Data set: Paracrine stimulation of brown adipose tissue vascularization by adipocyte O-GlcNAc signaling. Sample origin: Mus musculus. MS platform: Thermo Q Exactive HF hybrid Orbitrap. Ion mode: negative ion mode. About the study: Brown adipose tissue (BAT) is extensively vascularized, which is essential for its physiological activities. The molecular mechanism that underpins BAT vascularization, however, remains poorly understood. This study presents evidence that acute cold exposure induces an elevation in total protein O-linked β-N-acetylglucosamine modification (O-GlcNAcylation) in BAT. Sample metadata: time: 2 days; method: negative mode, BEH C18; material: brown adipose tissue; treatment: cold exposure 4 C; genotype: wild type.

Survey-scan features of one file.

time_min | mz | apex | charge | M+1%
9.62 | 447.252 | 1.8e5 | 1 | 17
9.62 | 568.266 | 1.2e5 | 1 | 31
9.62 | 119.071 | 1.2e5 | - | -
9.62 | 829.581 | 7.0e4 | - | -
9.62 | 434.237 | 4.5e4 | - | -
9.62 | 897.574 | 4.3e4 | - | -
9.62 | 392.292 | 3.1e4 | - | -
9.62 | 119.073 | 3.0e4 | - | -
9.62 | 475.575 | 3.0e4 | - | -
9.62 | 995.614 | 2.8e4 | - | -
9.62 | 325.239 | 2.8e4 | - | -
9.62 | 225.062 | 2.3e4 | - | -
9.62 | 339.620 | 2.1e4 | - | -
9.63 | 544.265 | 1.9e5 | 1 | 24
9.63 | 409.307 | 1.4e5 | 1 | 24
9.63 | 325.275 | 8.1e4 | - | -
9.63 | 769.506 | 5.1e4 | 1 | 54
9.63 | 115.319 | 3.9e4 | - | -
9.63 | 612.254 | 3.5e4 | - | -
9.63 | 247.979 | 2.9e4 | - | -
9.63 | 355.195 | 2.8e4 | - | -
9.63 | 636.254 | 2.6e4 | - | -
9.63 | 119.322 | 2.4e4 | - | -
9.63 | 311.223 | 1.7e4 | - | -
9.64 | 533.288 | 1.8e5 | 1 | 29
9.64 | 522.283 | 1.2e5 | 1 | 23
9.64 | 299.201 | 8.9e4 | - | -
9.64 | 415.226 | 6.5e4 | - | -
9.64 | 335.217 | 5.0e4 | - | -
9.64 | 482.294 | 4.5e4 | - | -
9.64 | 487.285 | 2.7e4 | - | -
9.65 | 496.267 | 2.2e5 | 1 | 26
9.65 | 333.220 | 1.4e5 | - | -
9.65 | 296.896 | 1.3e5 | 3 | 61
9.65 | 603.479 | 1.3e5 | 1 | 32
9.65 | 408.252 | 1.2e5 | - | -
9.65 | 608.320 | 1.2e5 | 1 | 33
9.65 | 74.313 | 1.2e5 | - | -
9.65 | 680.320 | 1.1e5 | - | -
9.65 | 74.563 | 8.0e4 | - | -
9.65 | 297.593 | 7.9e4 | - | -
9.65 | 629.519 | 4.9e4 | - | -
9.65 | 369.246 | 4.5e4 | - | -
9.65 | 602.484 | 2.9e4 | - | -
9.65 | 743.544 | 1.8e4 | - | -
9.65 | 360.239 | 1.6e4 | - | -
9.66 | 828.578 | 1.2e5 | - | -
9.66 | 239.202 | 8.0e4 | - | -
9.66 | 552.309 | 7.9e4 | 1 | 35
9.66 | 356.227 | 5.7e4 | - | -
9.66 | 153.085 | 4.7e4 | - | -
9.66 | 458.268 | 2.5e4 | - | -
9.66 | 193.035 | 1.8e4 | - | -
9.66 | 171.078 | 1.6e4 | - | -
9.67 | 592.266 | 3.2e5 | 1 | 30
9.67 | 381.231 | 2.9e5 | - | -
9.67 | 356.281 | 1.0e5 | - | -
9.67 | 526.313 | 1.0e5 | - | -
9.67 | 120.820 | 6.9e4 | - | -
9.67 | 327.233 | 6.6e4 | - | -
9.67 | 720.315 | 6.3e4 | - | -
9.67 | 340.257 | 2.9e4 | - | -
9.67 | 354.219 | 2.2e4 | - | -
9.68 | 131.322 | 1.8e5 | - | -
9.68 | 131.073 | 1.6e5 | - | -
9.68 | 523.465 | 8.3e4 | - | -
9.68 | 525.097 | 7.1e4 | - | -
9.68 | 528.308 | 6.8e4 | - | -
9.68 | 520.975 | 5.4e4 | - | -
9.68 | 586.315 | 5.0e4 | - | -
9.68 | 147.085 | 4.0e4 | - | -
9.68 | 327.290 | 2.3e4 | - | -
9.68 | 93.035 | 1.4e4 | - | -
9.69 | 1043.613 | 1.4e5 | 1 | 49
9.69 | 391.270 | 1.3e5 | 1 | 23
9.69 | 529.280 | 1.1e5 | 1 | 25
9.69 | 115.319 | 1.1e5 | - | -
9.69 | 1025.565 | 8.4e4 | 1 | 71
9.69 | 196.038 | 5.7e4 | - | -
9.70 | 325.217 | 3.3e5 | 1 | 23
9.70 | 1019.613 | 2.3e5 | - | -
9.70 | 141.336 | 2.0e5 | - | -
9.70 | 450.323 | 1.8e5 | 1 | 42
9.70 | 141.087 | 1.8e5 | - | -
9.70 | 568.266 | 9.9e4 | - | -
9.70 | 125.073 | 9.5e4 | - | -
9.70 | 125.322 | 9.4e4 | - | -
9.70 | 303.233 | 8.4e4 | - | -
9.70 | 224.069 | 7.1e4 | - | -
9.70 | 1001.566 | 7.0e4 | - | -
9.70 | 368.281 | 6.3e4 | - | -
9.70 | 141.337 | 5.5e4 | - | -
9.70 | 499.522 | 5.0e4 | - | -
9.70 | 214.049 | 3.6e4 | - | -
9.70 | 97.065 | 3.2e4 | - | -
9.70 | 284.267 | 2.5e4 | - | -
9.70 | 173.118 | 2.4e4 | - | -
9.71 | 562.315 | 8.8e4 | - | -
9.71 | 565.245 | 8.7e4 | - | -
9.71 | 563.425 | 8.6e4 | - | -
9.71 | 410.274 | 8.4e4 | - | -
9.71 | 554.302 | 6.0e4 | - | -
9.71 | 140.012 | 2.0e4 | - | -
9.72 | 632.319 | 2.6e5 | 1 | 26
9.72 | 995.613 | 2.1e5 | 1 | 68
9.72 | 75.306 | 1.6e5 | - | -
9.72 | 369.205 | 1.5e5 | 1 | 15
9.72 | 257.227 | 1.3e5 | - | -
9.72 | 538.293 | 1.2e5 | 1 | 37
9.72 | 75.556 | 1.0e5 | - | -
9.72 | 977.567 | 9.9e4 | - | -
9.72 | 300.863 | 9.9e4 | - | -
9.72 | 339.254 | 9.8e4 | - | -
9.72 | 233.227 | 9.4e4 | - | -
9.72 | 475.575 | 7.8e4 | - | -
9.72 | 302.986 | 6.9e4 | - | -
9.72 | 476.988 | 5.9e4 | - | -
9.72 | 105.019 | 2.1e4 | - | -
9.73 | 953.568 | 2.6e5 | 1 | 43
9.73 | 119.073 | 1.6e5 | - | -
9.73 | 119.322 | 1.4e5 | - | -
9.73 | 425.258 | 7.3e4 | - | -
9.73 | 417.210 | 5.2e4 | - | -
9.73 | 119.324 | 4.6e4 | - | -
9.73 | 273.207 | 3.9e4 | - | -
9.73 | 233.047 | 3.6e4 | - | -
9.73 | 398.327 | 2.5e4 | - | -
9.73 | 414.322 | 2.5e4 | - | -
9.73 | 169.087 | 2.3e4 | - | -
9.73 | 136.040 | 2.2e4 | - | -
9.73 | 140.035 | 2.0e4 | - | -
9.73 | 172.098 | 1.5e4 | - | -
9.74 | 326.270 | 2.3e5 | 1 | 20
9.74 | 323.223 | 1.7e5 | - | -
9.74 | 514.293 | 1.3e5 | - | -
9.74 | 610.263 | 1.2e5 | - | -
9.74 | 367.231 | 1.2e5 | - | -
9.74 | 555.442 | 8.9e4 | - | -
9.74 | 152.996 | 5.8e4 | - | -
9.74 | 275.946 | 4.3e4 | - | -
9.74 | 417.279 | 4.2e4 | - | -
9.74 | 229.144 | 3.9e4 | - | -
9.74 | 583.379 | 3.8e4 | - | -
9.74 | 221.155 | 3.6e4 | - | -
9.74 | 409.236 | 3.0e4 | - | -
9.74 | 129.019 | 2.9e4 | - | -
9.74 | 433.260 | 2.7e4 | - | -
9.74 | 225.186 | 2.2e4 | - | -
9.75 | 347.259 | 2.1e5 | - | -
9.75 | 127.324 | 1.3e5 | - | -
9.75 | 577.276 | 1.3e5 | - | -
9.75 | 612.254 | 1.3e5 | 1 | 30
9.75 | 356.226 | 1.1e5 | - | -
9.75 | 382.242 | 8.2e4 | - | -
9.75 | 377.142 | 5.6e4 | - | -
9.75 | 469.284 | 4.5e4 | - | -
9.75 | 247.979 | 3.2e4 | - | -
9.75 | 305.082 | 2.6e4 | - | -
9.75 | 534.236 | 2.6e4 | - | -
9.75 | 337.205 | 1.6e4 | - | -
9.76 | 289.217 | 2.4e5 | - | -
9.76 | 285.243 | 2.2e5 | - | -
9.76 | 590.346 | 2.1e5 | 1 | 29
9.76 | 490.293 | 2.1e5 | 1 | 23
9.76 | 299.259 | 2.0e5 | 1 | 21
9.76 | 434.268 | 1.0e5 | 1 | 23
9.76 | 647.321 | 1.0e5 | - | -
9.76 | 413.192 | 9.8e4 | - | -
9.76 | 276.904 | 9.8e4 | - | -
9.76 | 277.528 | 7.5e4 | - | -
9.76 | 586.261 | 5.4e4 | - | -
9.76 | 157.051 | 1.4e4 | - | -
9.77 | 378.301 | 1.0e5 | - | -
9.77 | 552.329 | 7.5e4 | 1 | 29
9.77 | 338.270 | 5.9e4 | - | -
9.77 | 741.528 | 5.5e4 | - | -
9.77 | 382.296 | 5.4e4 | - | -
9.77 | 481.179 | 1.9e4 | - | -
9.77 | 577.424 | 1.7e4 | - | -
9.78 | 572.300 | 1.6e5 | 1 | 31
9.78 | 391.246 | 1.1e5 | - | -
9.78 | 535.303 | 1.0e5 | - | -
9.78 | 562.261 | 5.4e4 | - | -
9.78 | 506.288 | 4.0e4 | - | -
9.78 | 362.195 | 3.3e4 | - | -
9.78 | 677.311 | 2.1e4 | - | -
9.79 | 614.348 | 2.3e5 | 1 | 35
9.79 | 464.278 | 1.3e5 | 1 | 24
9.79 | 498.322 | 4.3e4 | 1 | 33
9.79 | 681.298 | 3.9e4 | - | -
9.79 | 167.975 | 1.5e4 | - | -
9.80 | 157.012 | 3.3e4 | - | -
9.80 | 146.966 | 2.3e4 | - | -
9.80 | 114.056 | 1.6e4 | - | -
9.82 | 115.921 | 1.2e5 | - | -
9.82 | 594.281 | 7.7e4 | - | -
9.82 | 407.257 | 6.8e4 | - | -
9.82 | 480.273 | 6.5e4 | - | -
9.82 | 655.422 | 5.5e4 | 1 | 37
9.82 | 376.253 | 5.2e4 | - | -
